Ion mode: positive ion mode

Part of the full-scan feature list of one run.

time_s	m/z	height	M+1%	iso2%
941	700.678	1.9e1	-	-
941	718.718	1.9e1	-	-
941	557.601	1.2e1	-	-
941	223.998	2.9e1	-	-
941	715.193	2.2e1	-	-
941	435.252	1.7e1	-	-
941	729.720	1.0e1	-	-
942	548.521	5.1e1	-	-
942	560.529	3.5e1	-	-
942	565.553	3.4e1	-	-
942	541.213	3.3e1	62	-
942	563.536	2.9e1	-	-
942	506.474	2.6e1	-	-
942	561.521	2.2e1	-	-
942	102.090	1.7e1	-	-
942	100.961	1.3e1	-	-
942	493.252	1.1e1	-	-
942	137.970	1.0e1	-	-
942	634.629	5.3e1	-	-
942	522.505	4.6e1	-	-
942	658.626	3.6e1	-	-
942	628.579	3.0e1	-	-
942	555.563	2.4e1	-	-
942	558.518	2.2e1	-	-
942	687.662	1.8e1	-	-
942	671.618	1.6e1	-	-
943	616.590	4.6e1	-	-
943	553.566	3.9e1	-	-
943	644.626	3.3e1	-	-
943	637.652	2.4e1	-	-
943	740.700	1.4e1	-	-
943	841.534	6.1e1	-	-
943	562.542	5.5e1	-	-
943	560.516	3.9e1	-	-
943	758.488	3.6e1	-	-
943	660.658	3.6e1	-	-
943	539.538	2.9e1	-	-
943	786.523	2.9e1	-	-
943	494.469	2.7e1	-	-
943	663.657	2.3e1	-	-
943	535.499	2.1e1	-	-
943	505.458	1.5e1	-	-
943	699.663	1.1e1	-	-
944	534.502	3.6e1	-	-
944	574.537	3.5e1	-	-
944	551.540	3.0e1	-	-
944	570.610	2.9e1	-	-
944	649.648	2.8e1	-	-
944	523.493	2.0e1	-	-
944	536.526	5.5e1	-	-
944	115.966	3.1e1	-	-
944	593.599	2.7e1	-	-
944	544.497	2.1e1	-	-
944	670.632	2.0e1	-	-
945	638.665	3.9e1	-	-
945	628.594	3.3e1	-	-
945	569.587	2.9e1	-	-
945	603.578	2.5e1	-	-
945	273.176	2.0e1	-	-
945	643.600	1.8e1	-	-
945	707.740	1.2e1	-	-
945	562.533	4.4e1	-	-
945	531.283	2.1e1	-	-
945	484.416	1.6e1	-	-
945	673.656	1.3e1	-	-
946	616.591	4.1e1	-	-
946	146.987	3.2e1	-	-
946	520.490	3.1e1	-	-
946	567.580	3.0e1	-	-
946	509.291	2.4e1	-	-
946	541.559	2.4e1	-	-
946	511.517	1.6e1	-	-
946	594.591	5.7e1	-	-
946	635.630	3.8e1	-	-
946	567.565	3.7e1	-	-
946	584.608	3.4e1	-	-
946	549.525	2.7e1	-	-
946	690.681	2.6e1	-	-
946	407.339	2.5e1	-	-
946	572.533	2.4e1	-	-
946	661.656	2.0e1	-	-
947	182.965	4.9e1	-	-
947	605.577	3.7e1	-	-
947	559.527	2.2e1	-	-
947	599.526	1.9e1	-	-
947	717.693	1.4e1	-	-
947	453.782	1.4e1	-	-
947	170.107	1.2e1	-	-
947	606.608	5.3e1	-	-
947	398.220	2.9e1	-	-
947	142.993	2.8e1	-	-
947	927.243	2.0e1	-	-
947	675.665	1.7e1	-	-
948	540.553	6.0e1	-	-
948	576.551	5.8e1	-	-
948	582.594	4.6e1	-	-
948	662.659	4.3e1	-	-
948	591.579	3.5e1	-	-
948	597.616	2.1e1	-	-
948	710.674	2.0e1	-	-
